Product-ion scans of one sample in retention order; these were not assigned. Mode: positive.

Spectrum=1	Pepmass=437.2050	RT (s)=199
77.047 5
79.055 2
81.074 4
91.058 3
95.088 8
97.105 5
98.992 7
104.063 2
105.083 4
119.094 3
121.068 2
128.115 2
143.075 6
155.065 4
207.185 2
219.177 2
248.189 4
268.275 14
294.245 2
299.266 50
299.361 5
303.133 6
336.285 3
338.143 3
349.843 2
360.840 3
403.340 3
437.207 100
$$$$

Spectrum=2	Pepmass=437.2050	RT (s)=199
81.075 1
85.104 1
93.073 3
94.033 2
95.091 5
125.091 5
125.139 2
137.119 4
137.143 1
147.112 1
164.132 1
212.110 1
219.182 1
223.095 1
262.273 1
268.262 5
268.285 3
269.276 1
284.116 2
299.265 21
300.270 1
303.126 3
303.148 1
318.268 5
341.826 2
358.764 4
391.198 1
437.204 100
$$$$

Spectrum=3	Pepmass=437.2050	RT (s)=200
67.058 1
83.090 2
93.079 1
95.089 3
118.072 1
123.098 1
130.068 1
155.017 2
157.075 1
175.155 1
199.189 1
210.196 1
243.098 1
268.268 3
299.266 12
302.123 1
303.129 4
317.265 1
323.117 1
333.781 1
381.938 1
406.898 1
437.205 100
$$$$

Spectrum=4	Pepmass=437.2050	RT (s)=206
69.050 7
85.065 12
85.109 10
92.054 6
93.070 10
133.106 8
136.108 6
137.143 7
148.083 11
176.139 6
210.022 8
233.090 26
236.128 12
243.116 6
268.274 26
270.129 15
273.082 8
273.102 6
279.201 7
291.126 16
299.152 6
299.273 28
304.129 7
318.303 6
323.306 16
378.859 17
401.251 7
437.201 100
$$$$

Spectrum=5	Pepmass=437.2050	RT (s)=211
84.056 7
103.077 8
128.110 8
133.068 5
149.117 5
155.063 29
159.098 6
166.126 6
169.053 7
175.084 5
198.118 5
209.112 7
239.081 7
245.101 7
249.128 8
254.222 5
259.106 5
268.077 6
272.235 7
276.048 6
320.174 7
322.172 11
331.129 6
331.907 6
340.154 8
363.155 5
418.289 6
437.201 100
$$$$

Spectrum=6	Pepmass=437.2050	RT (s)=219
77.041 4
103.058 14
105.075 5
115.058 4
127.093 5
136.084 6
146.068 14
147.979 4
148.082 4
149.087 9
159.096 4
202.107 5
206.098 4
213.068 5
220.115 4
221.138 7
224.240 4
230.106 13
243.124 5
255.215 6
275.106 5
276.119 5
303.136 10
338.820 4
341.056 4
396.846 5
410.229 14
437.207 100
$$$$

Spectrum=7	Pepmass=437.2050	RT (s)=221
94.873 4
105.070 4
123.053 10
154.130 4
160.015 4
161.105 5
161.126 4
180.099 4
182.164 4
198.128 5
199.193 4
203.095 16
227.113 5
230.099 7
241.002 4
244.142 5
258.103 5
289.181 4
294.085 6
296.108 4
319.118 5
369.174 4
390.446 7
396.249 4
407.189 4
423.180 4
430.142 4
437.206 100
$$$$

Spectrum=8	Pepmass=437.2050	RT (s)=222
70.071 3
81.073 3
86.096 4
103.057 15
112.057 3
119.088 4
120.045 7
123.045 3
129.077 3
141.103 3
168.075 3
169.080 3
170.101 3
181.086 4
191.119 3
203.094 6
230.108 13
236.941 4
244.147 3
248.113 3
254.256 3
298.018 10
303.121 7
305.225 3
317.235 3
378.217 3
396.855 3
437.207 100
$$$$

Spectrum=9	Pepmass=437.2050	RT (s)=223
77.038 5
100.082 5
110.107 4
122.101 5
123.050 5
155.082 4
155.095 5
169.105 9
170.098 6
178.081 6
183.094 4
183.194 6
203.107 5
230.100 27
231.096 10
246.157 8
287.121 11
292.980 5
308.305 5
379.291 4
437.204 100
$$$$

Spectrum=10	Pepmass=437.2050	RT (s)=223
95.053 2
102.094 3
104.061 2
120.093 3
123.046 9
128.063 2
138.135 2
150.073 2
164.042 2
165.099 3
170.047 3
183.012 2
195.936 2
197.064 2
203.090 9
211.129 3
230.102 22
248.117 2
270.906 2
287.821 2
303.119 2
308.060 3
318.254 3
335.927 2
416.845 2
422.394 3
424.251 5
437.206 100
$$$$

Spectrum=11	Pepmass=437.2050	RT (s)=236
98.984 2
130.116 2
134.114 2
149.031 2
192.032 2
192.090 2
195.112 2
199.988 3
201.030 2
210.115 2
215.092 2
225.100 2
225.151 2
228.090 2
237.993 2
243.133 2
244.153 3
246.203 2
250.265 2
263.156 2
283.015 2
286.171 2
291.262 2
291.298 2
303.135 3
339.827 2
351.813 2
437.206 100
$$$$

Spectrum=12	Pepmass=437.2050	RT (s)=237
77.040 4
91.055 4
109.057 8
121.087 4
124.102 4
126.116 36
130.065 9
140.050 4
152.121 5
155.090 5
156.147 4
202.145 4
210.158 5
212.101 6
216.086 4
220.210 6
221.155 5
236.163 6
260.163 4
314.846 4
340.045 4
345.388 6
345.828 4
360.819 4
364.288 16
396.865 4
418.293 5
437.208 100
$$$$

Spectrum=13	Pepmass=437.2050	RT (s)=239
91.059 4
105.067 3
107.093 4
145.106 3
149.115 4
164.935 4
176.126 4
186.144 4
202.982 4
220.889 3
227.044 4
229.077 4
285.146 4
287.873 7
292.073 7
296.046 6
297.301 3
314.897 3
326.034 4
333.896 4
348.228 4
354.880 5
356.849 4
366.313 4
389.180 4
396.841 4
409.125 4
437.204 100
$$$$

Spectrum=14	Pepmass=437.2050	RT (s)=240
77.044 5
81.072 5
85.068 5
97.081 9
107.055 6
123.023 18
133.091 6
135.094 5
140.070 5
157.100 10
185.058 6
186.102 9
215.102 7
224.113 6
259.105 5
263.176 6
283.932 6
296.038 5
297.126 7
303.130 6
305.109 6
308.321 6
338.336 5
338.819 8
345.828 15
409.132 6
437.204 100
$$$$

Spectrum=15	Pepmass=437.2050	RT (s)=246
103.053 4
114.037 4
139.987 12
156.089 4
185.089 5
193.064 4
226.124 6
228.240 4
234.096 4
235.089 4
237.874 4
240.049 4
247.118 4
250.030 9
261.142 4
279.128 4
282.121 4
303.126 5
327.201 4
336.130 5
378.824 5
396.838 5
396.858 4
399.132 4
403.332 7
437.204 100
$$$$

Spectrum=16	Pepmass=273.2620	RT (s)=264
62.063 5
71.090 8
77.043 4
110.063 4
119.069 6
119.101 3
128.067 6
130.910 3
132.911 9
132.920 5
133.908 4
146.921 4
148.928 6
150.921 5
186.108 7
198.942 6
212.244 59
230.256 100
231.252 12
231.267 9
255.249 5
256.246 4
$$$$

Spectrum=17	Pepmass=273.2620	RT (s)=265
58.065 3
84.088 5
85.104 5
87.059 12
128.063 3
131.092 5
156.069 8
161.044 4
166.923 4
212.238 18
212.252 8
213.228 7
213.247 6
214.099 3
230.255 100
231.257 11
245.965 4
246.149 4
246.957 3
256.245 5
$$$$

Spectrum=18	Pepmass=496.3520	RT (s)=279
86.100 20
98.982 3
104.112 26
105.113 5
125.006 36
184.078 100
212.247 5
266.254 6
269.842 4
417.272 5
$$$$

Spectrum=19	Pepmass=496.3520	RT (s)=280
86.101 35
104.111 59
125.004 21
129.071 3
166.068 11
184.081 100
185.085 5
212.246 4
240.240 4
268.273 4
284.263 6
$$$$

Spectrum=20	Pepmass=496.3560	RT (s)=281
86.102 37
95.091 4
104.110 72
105.072 3
105.115 4
125.005 36
166.064 4
184.079 100
185.082 6
193.086 3
251.259 6
266.248 6
268.260 4
313.281 12
328.127 5
$$$$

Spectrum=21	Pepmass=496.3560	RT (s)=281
86.101 27
104.111 90
104.141 4
112.081 9
118.092 4
119.088 4
125.005 34
132.163 5
134.052 6
147.089 3
166.076 8
184.079 100
210.102 4
212.240 6
220.209 5
240.243 5
241.142 3
258.245 3
266.263 7
267.262 5
274.266 5
278.234 5
284.267 6
322.035 4
377.170 4
$$$$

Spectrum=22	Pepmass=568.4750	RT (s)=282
81.073 8
84.086 6
102.097 34
123.121 20
311.301 100
312.308 6
368.361 62
369.362 17
394.380 4
$$$$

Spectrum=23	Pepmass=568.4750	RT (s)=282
81.076 3
81.083 4
84.085 4
85.068 5
93.069 4
95.086 3
102.096 48
103.098 5
123.122 39
138.095 4
290.065 3
311.302 100
312.309 19
346.173 6
368.363 81
369.365 18
558.574 4
$$$$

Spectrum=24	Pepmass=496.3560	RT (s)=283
69.074 4
71.098 3
86.100 49
100.121 4
104.112 37
105.112 5
114.090 4
123.119 4
125.005 45
126.095 3
135.082 3
147.126 5
166.064 9
171.129 3
184.080 100
186.083 4
188.061 3
196.182 4
235.134 6
236.241 6
253.112 5
261.165 4
266.246 10
277.035 3
284.261 3
313.287 3
330.192 3
337.325 3
$$$$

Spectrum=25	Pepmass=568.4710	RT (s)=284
70.069 4
81.074 11
84.051 3
84.083 5
102.096 23
103.100 11
135.096 4
184.117 6
203.111 3
210.923 4
310.313 4
311.302 100
368.356 32
368.377 12
387.014 4
433.154 4
568.474 4
$$$$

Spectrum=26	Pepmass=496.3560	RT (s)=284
83.091 15
86.102 34
91.062 4
98.989 9
104.112 66
107.096 14
115.057 7
117.079 5
119.089 9
121.104 12
122.089 5
125.001 58
159.084 5
184.080 100
185.077 11
196.774 6
210.228 5
211.149 5
224.081 5
232.136 5
235.229 5
237.181 6
262.179 4
322.111 5
323.949 5
382.113 6
382.249 6
494.840 6
$$$$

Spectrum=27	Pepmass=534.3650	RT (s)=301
70.069 4
81.073 2
130.054 2
136.075 15
137.076 24
152.111 3
169.106 2
171.098 2
205.059 2
214.874 3
221.093 7
238.132 2
252.269 3
267.123 3
308.104 6
308.126 17
388.272 2
392.288 7
393.280 2
397.234 2
420.288 11
423.938 3
435.795 2
437.309 5
474.810 5
511.944 4
516.359 2
534.365 100
$$$$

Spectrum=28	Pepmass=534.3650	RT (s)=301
79.052 3
92.059 3
129.072 3
132.087 3
137.073 31
147.058 3
180.103 13
181.092 3
194.049 3
233.141 4
247.867 4
248.103 4
248.130 3
250.116 4
252.272 3
290.122 6
291.118 7
308.126 7
309.131 3
387.289 7
393.288 6
421.279 7
436.226 3
457.291 16
474.809 3
478.992 4
515.484 3
534.365 100
$$$$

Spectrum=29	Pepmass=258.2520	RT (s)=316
51.937 4
58.070 4
62.062 5
69.080 6
71.089 40
72.048 95
85.103 31
86.067 4
90.064 4
120.960 4
136.931 4
138.946 4
144.004 4
148.098 5
155.984 19
161.141 4
169.070 4
212.029 4
212.247 42
213.244 9
217.224 4
218.936 9
230.251 100
230.287 5
231.255 14
240.241 24
241.102 7
241.255 6
$$$$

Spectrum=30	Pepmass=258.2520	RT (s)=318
58.069 6
62.066 13
69.073 7
71.092 16
72.048 100
78.048 6
83.084 22
85.104 19
86.065 7
100.111 6
128.052 8
134.945 8
136.936 12
138.953 6
140.063 8
148.091 6
153.075 6
160.924 7
180.922 6
198.117 9
200.938 12
212.246 59
213.246 6
221.001 6
230.256 39
231.254 11
232.262 21
240.239 40
$$$$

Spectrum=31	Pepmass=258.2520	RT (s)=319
71.091 14
72.047 100
72.093 4
73.034 4
73.052 5
83.092 6
85.089 5
85.106 8
86.065 7
105.068 4
106.075 5
111.021 4
116.939 4
135.022 6
137.088 8
138.103 5
140.048 7
140.056 6
178.064 5
180.933 5
186.092 18
200.931 4
213.242 4
230.255 56
231.254 5
231.265 5
240.236 47
241.046 4
$$$$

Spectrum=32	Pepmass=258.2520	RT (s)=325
57.078 7
67.059 8
71.090 33
72.050 54
72.093 4
73.044 7
86.064 5
90.058 5
94.049 5
107.059 6
110.067 6
122.957 7
130.067 5
137.113 9
138.960 5
140.051 22
140.971 6
142.132 5
144.007 14
147.053 5
184.033 5
212.029 7
212.246 51
213.007 5
230.257 100
231.247 10
240.240 28
241.239 5
$$$$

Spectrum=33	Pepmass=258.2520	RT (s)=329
62.061 4
71.086 14
72.048 100
73.033 4
83.064 4
83.090 7
87.065 4
91.059 6
103.966 5
109.109 6
124.040 6
136.938 8
138.959 4
140.056 32
143.089 4
157.022 4
179.984 5
182.920 9
209.884 7
212.243 42
213.251 14
218.945 4
228.102 5
229.243 5
230.255 92
240.023 4
240.239 37
241.253 5
$$$$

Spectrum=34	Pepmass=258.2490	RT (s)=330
57.070 7
58.067 12
62.065 7
71.089 35
72.049 90
85.108 6
86.066 9
119.092 5
121.097 5
122.954 5
124.084 25
136.943 7
138.966 8
141.060 5
172.081 6
173.128 6
177.972 17
200.941 7
209.883 6
212.239 58
213.248 6
214.253 7
229.152 6
230.257 100
231.255 53
240.238 48
240.253 12
243.113 6
$$$$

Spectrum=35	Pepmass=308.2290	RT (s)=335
86.064 3
209.882 100
210.884 26
211.881 3
227.892 30
229.900 3
245.894 4
250.906 7
$$$$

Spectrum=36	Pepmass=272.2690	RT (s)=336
71.091 4
85.105 3
86.065 7
87.046 9
140.051 4
212.243 29
213.249 6
230.256 100
231.259 19
240.018 4
254.252 8
$$$$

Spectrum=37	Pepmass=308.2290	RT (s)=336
192.875 5
209.881 100
210.887 23
211.880 6
227.891 24
227.908 7
227.975 4
228.031 5
245.897 4
250.905 13
$$$$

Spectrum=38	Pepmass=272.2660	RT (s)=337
86.064 7
87.048 10
140.053 4
212.244 31
213.254 6
230.256 100
231.261 11
254.255 4
$$$$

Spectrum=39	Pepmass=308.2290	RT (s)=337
207.884 7
209.882 100
210.882 22
211.878 9
227.893 34
228.892 6
245.907 3
246.900 5
$$$$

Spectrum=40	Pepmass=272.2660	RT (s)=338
87.048 13
140.062 6
212.243 25
230.256 100
231.256 18
$$$$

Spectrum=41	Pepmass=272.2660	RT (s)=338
71.090 7
86.064 6
87.050 17
157.015 4
212.244 25
213.246 12
230.256 100
231.255 22
254.260 8
$$$$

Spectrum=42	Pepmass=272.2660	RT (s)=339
62.065 4
71.092 5
83.090 4
85.105 7
86.064 14
87.048 10
115.059 7
130.912 7
146.062 4
150.914 3
165.922 3
212.244 48
213.248 11
230.254 100
231.259 24
240.023 5
254.249 11
$$$$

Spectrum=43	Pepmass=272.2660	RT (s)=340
77.046 4
86.064 15
87.047 7
88.043 4
95.090 4
113.041 4
120.086 4
130.066 10
140.056 4
143.078 5
144.005 4
154.080 4
156.050 4
157.019 5
157.033 8
168.928 7
173.076 11
188.024 10
198.934 6
203.090 7
212.022 7
212.245 53
213.248 7
230.185 4
230.254 100
231.257 24
254.261 11
257.258 5
$$$$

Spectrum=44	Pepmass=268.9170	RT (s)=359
77.040 25
91.058 28
105.078 51
115.055 24
117.073 21
130.914 19
140.975 20
141.072 100
147.086 23
148.091 22
154.085 22
181.927 25
198.948 37
228.237 20
$$$$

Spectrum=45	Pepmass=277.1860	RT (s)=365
77.048 8
81.072 9
123.047 9
129.070 10
131.096 8
132.910 62
133.919 100
134.943 10
149.908 24
150.921 46
151.907 8
151.919 13
151.930 21
152.918 26
154.911 14
163.083 10
165.078 10
167.918 28
179.113 70
180.117 17
190.137 10
198.934 13
199.051 8
201.056 14
217.163 14
218.929 15
235.176 58
236.175 9
$$$$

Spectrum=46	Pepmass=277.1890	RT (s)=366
51.028 8
83.091 13
91.060 13
97.998 8
128.059 10
131.091 15
132.910 76
133.014 10
133.916 100
134.904 17
142.088 8
147.119 9
149.912 46
150.917 62
162.106 7
167.927 30
171.037 31
178.915 11
179.114 56
180.117 24
180.922 8
195.920 12
201.053 61
202.086 8
217.169 9
218.934 8
235.178 88
236.178 45
$$$$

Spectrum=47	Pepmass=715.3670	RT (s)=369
58.996 6
86.060 5
86.103 4
109.036 5
111.087 4
139.083 6
149.073 4
153.110 5
165.088 5
167.072 5
183.079 5
195.055 5
255.101 8
266.157 5
273.101 14
275.142 5
366.220 5
395.209 8
395.227 8
396.221 6
420.242 7
422.120 9
483.270 100
484.268 53
557.232 12
655.719 5
713.544 5
715.370 66
$$$$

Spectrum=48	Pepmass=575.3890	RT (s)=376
83.056 1
129.073 1
135.086 2
139.956 1
146.070 2
149.029 2
166.089 1
169.111 2
184.207 2
211.133 1
237.227 2
281.220 1
314.918 2
338.810 2
343.116 1
366.067 1
371.109 1
373.121 3
381.219 1
429.525 2
432.274 2
441.158 2
456.821 1
474.575 1
474.863 2
497.781 1
517.771 2
575.394 100
$$$$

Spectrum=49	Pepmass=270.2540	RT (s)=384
66.035 16
70.070 4
81.071 4
81.078 4
84.051 4
88.078 100
88.114 7
89.085 4
94.073 5
95.086 9
95.098 6
105.078 4
116.062 13
141.963 4
148.091 5
150.920 21
156.090 5
156.964 4
160.121 6
174.140 7
185.966 8
244.268 5
270.254 10
$$$$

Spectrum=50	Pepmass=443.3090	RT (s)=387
79.060 5
88.024 5
98.987 5
99.059 9
119.092 9
124.079 9
132.051 6
133.055 6
142.092 12
145.072 6
156.096 8
157.108 11
158.113 6
159.062 15
160.955 6
169.115 5
175.068 5
192.151 5
219.095 14
221.146 5
243.124 10
261.142 15
284.245 7
289.201 9
330.819 5
347.814 21
397.301 6
443.306 100
$$$$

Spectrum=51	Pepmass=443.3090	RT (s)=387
93.074 11
95.059 10
98.987 6
105.079 10
107.090 5
121.103 6
128.070 8
142.094 13
143.089 5
143.098 5
147.122 8
149.045 7
156.092 13
159.059 15
159.124 5
182.115 12
183.111 6
185.107 5
199.160 11
205.058 5
207.132 8
218.122 5
249.172 23
269.153 9
301.935 11
320.867 13
347.816 6
443.314 100
$$$$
